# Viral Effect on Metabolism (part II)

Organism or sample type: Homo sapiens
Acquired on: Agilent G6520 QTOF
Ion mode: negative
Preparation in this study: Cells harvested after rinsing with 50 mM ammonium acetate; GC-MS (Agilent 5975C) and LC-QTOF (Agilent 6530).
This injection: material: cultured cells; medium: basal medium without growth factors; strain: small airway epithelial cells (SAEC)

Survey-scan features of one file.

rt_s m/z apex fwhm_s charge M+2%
744 238.093 1.1e3 14 - -
745 511.321 2.2e3 58 - -
745 308.098 1.6e3 12 - -
745 302.889 1.4e3 26 - -
745 472.251 1.3e3 25 - -
745 503.275 1.2e3 19 - -
746 470.255 1.7e3 98 - -
746 345.088 1.3e3 44 - -
747 273.021 1.7e3 28 - -
747 494.298 1.3e3 43 - -
747 531.283 1.2e3 44 - -
747 196.988 1.1e3 30 - -
748 192.957 2.1e3 47 - -
748 278.928 1.9e3 13 - -
748 274.053 1.7e3 102 - -
748 209.069 1.6e3 44 - -
748 365.240 1.1e3 29 - -
749 257.046 2.1e3 16 - -
749 202.053 1.9e3 131 - -
749 305.036 1.4e3 9 - -
749 517.284 1.3e3 77 - -
750 254.958 2.1e3 13 - -
750 235.181 1.7e3 53 - -
751 201.026 2.9e3 50 - -
751 194.940 2.1e3 87 - -
751 217.006 1.4e3 8 - -
751 192.904 1.2e3 19 - -
752 236.913 1.1e3 21 - -
752 174.950 1.1e3 21 - -
752 365.234 1.0e3 10 - -
752 276.049 1.0e3 58 - -
752 286.972 9.9e2 17 - -
753 156.951 1.5e3 19 - -
753 635.358 1.3e3 100 - -
753 230.914 1.3e3 14 - -
753 236.990 1.2e3 8 - -
754 489.282 2.7e3 85 1 -
754 488.278 1.5e3 70 - -
754 210.914 1.5e3 41 - -
754 663.355 1.3e3 62 1 -
755 487.282 3.3e3 84 - -
755 136.937 2.0e3 112 - -
755 515.293 1.9e3 101 - -
755 273.031 1.7e3 11 - -
755 173.957 1.6e3 41 - -
755 280.983 1.5e3 10 - -
755 261.058 1.2e3 45 - -
755 217.003 1.0e3 15 - -
756 180.998 2.4e3 16 - -
756 238.903 1.2e3 5 - -
756 529.285 1.1e3 39 - -
757 444.242 1.1e3 34 - -
758 114.979 1.0e3 29 - -
759 325.018 1.3e3 43 - -
759 291.101 1.3e3 39 - -
759 513.293 1.0e3 11 - -
760 132.937 2.8e3 63 - -
761 114.926 1.6e3 57 - -
762 249.028 3.3e3 26 - -
762 416.836 9.7e2 46 - -
763 310.877 3.5e3 32 - -
763 222.889 2.0e3 30 - -
763 382.816 1.8e3 28 - -
763 609.356 1.1e3 22 - -
764 236.861 2.9e3 32 - -
764 342.825 2.5e3 32 - -
764 471.260 1.2e3 43 - -
764 82.975 1.1e3 33 - -
765 260.879 3.6e3 32 - -
765 276.852 2.1e3 9 - -
765 205.052 1.3e3 56 - -
765 262.881 1.1e3 5 - -
767 233.046 3.2e3 50 1 -
767 177.042 3.1e3 35 - -
767 263.039 1.6e3 33 - -
767 448.789 1.3e3 29 - -
767 365.238 1.1e3 14 - -
768 358.798 1.1e3 24 - -
769 476.331 1.5e3 12 - -
770 366.843 1.7e3 33 - -
770 475.299 1.2e3 54 - -
771 276.854 2.0e3 32 - -
771 449.288 2.0e3 51 - -
771 514.298 1.7e3 106 - -
772 206.913 1.8e3 32 - -
772 583.343 9.6e2 14 - -
773 228.931 1.5e3 33 - -
773 294.901 1.5e3 29 - -
773 513.288 1.2e3 28 - -
773 261.129 1.1e3 27 - -
774 174.060 2.0e3 15 - -
774 473.282 1.8e3 45 - -
774 180.992 1.6e3 21 - -
774 502.247 1.0e3 6 - -
775 262.877 1.2e3 19 - -
775 271.009 1.2e3 18 - -
775 248.047 1.0e3 24 - -
776 154.916 3.5e3 31 - -
776 253.020 2.7e3 66 - -
776 461.282 2.2e3 49 - -
776 230.989 1.7e3 28 - -
776 432.263 1.3e3 87 - -
776 278.853 1.2e3 16 - -
777 61.989 1.2e3 46 - -
778 503.278 1.4e3 44 - -
778 275.104 1.2e3 59 - -
778 417.270 1.2e3 66 - -
779 488.282 1.6e3 21 - -
779 304.170 1.4e3 83 - -
779 140.941 1.3e3 31 - -
779 241.217 1.1e3 39 - -
779 391.246 1.1e3 16 - -
779 258.920 1.1e3 34 - -
780 249.023 3.3e3 20 - -
780 515.291 1.4e3 12 - -
781 280.983 1.4e3 57 - -
781 414.252 1.3e3 54 - -
781 255.027 1.2e3 30 - -
782 459.310 2.7e3 94 - -
782 447.272 2.7e3 64 - -
782 463.284 1.3e3 14 - -
782 501.267 1.0e3 13 - -
782 196.994 9.8e2 20 - -
783 435.286 1.9e3 37 - -
783 60.994 1.3e3 31 - -
783 448.266 1.0e3 53 - -
784 390.253 2.5e3 82 - -
784 285.041 1.8e3 7 - -
784 514.297 1.4e3 9 - -
784 591.334 1.1e3 61 1 -
784 205.050 1.1e3 7 - -
784 174.955 1.0e3 34 - -
784 196.989 9.9e2 9 - -
785 416.268 3.6e3 111 - -
785 291.923 1.4e3 8 - -
785 325.014 1.2e3 9 - -
786 275.950 2.2e3 8 - -
786 418.250 1.2e3 34 - -
786 155.012 1.0e3 8 - -
786 450.307 9.9e2 48 - -
787 287.050 1.4e3 7 - -
787 330.984 1.1e3 5 - -
788 194.006 2.1e3 8 - -
788 209.978 1.9e3 7 - -
788 259.976 1.3e3 7 - -
789 115.004 1.8e3 9 - -
790 305.939 2.9e3 19 - -
790 273.992 2.6e3 18 1 -
790 361.003 2.2e3 7 - -
790 345.932 1.6e3 7 - -
790 345.025 1.5e3 7 - -
790 88.041 1.3e3 10 - -
791 323.045 2.0e3 7 - -
791 430.980 1.8e3 17 - -
791 266.004 1.7e3 17 - -
792 250.030 1.7e3 18 - -
793 576.002 2.1e3 10 - -
793 597.982 1.2e3 11 - -
794 538.043 2.9e3 9 - -
794 729.064 1.3e3 10 - -
794 147.159 1.1e3 9 - -
794 745.030 1.0e3 7 - -
795 522.069 3.2e3 10 1 -
795 528.077 2.5e3 9 1 -
795 582.007 2.2e3 11 - -
795 406.967 1.7e3 13 - -
795 228.046 1.6e3 13 - -
795 767.016 1.2e3 10 1 -
795 554.018 1.1e3 8 - -
796 566.032 1.9e3 11 - -
796 870.096 1.5e3 10 1 -
796 506.091 1.4e3 9 1 -
796 713.085 9.7e2 8 - -
797 566.037 2.1e3 11 - -
797 1038.125 1.7e3 10 1 -
797 1022.149 1.4e3 8 1 -
797 751.041 1.4e3 9 - -
797 204.004 1.3e3 15 - -
797 747.040 1.0e3 12 - -
798 1060.107 1.0e3 9 - -
799 239.968 2.4e3 17 - -
799 415.011 1.5e3 15 - -
799 885.067 1.3e3 11 - -
799 687.109 1.2e3 8 - -
799 225.993 1.2e3 16 - -
800 208.066 2.8e3 13 - -
800 408.009 1.0e3 13 - -
800 785.000 9.7e2 11 - -
801 769.023 1.3e3 12 - -
802 724.075 1.3e3 11 - -
802 222.035 1.1e3 15 - -
803 722.039 2.1e3 12 1 -
803 329.958 1.6e3 12 - -
803 744.022 1.1e3 6 - -
804 663.356 1.2e3 16 - -
804 167.023 1.1e3 12 - -
805 230.988 1.5e3 21 - -
805 198.017 1.3e3 8 - -
805 724.067 1.2e3 12 - -
806 182.043 1.6e3 9 - -
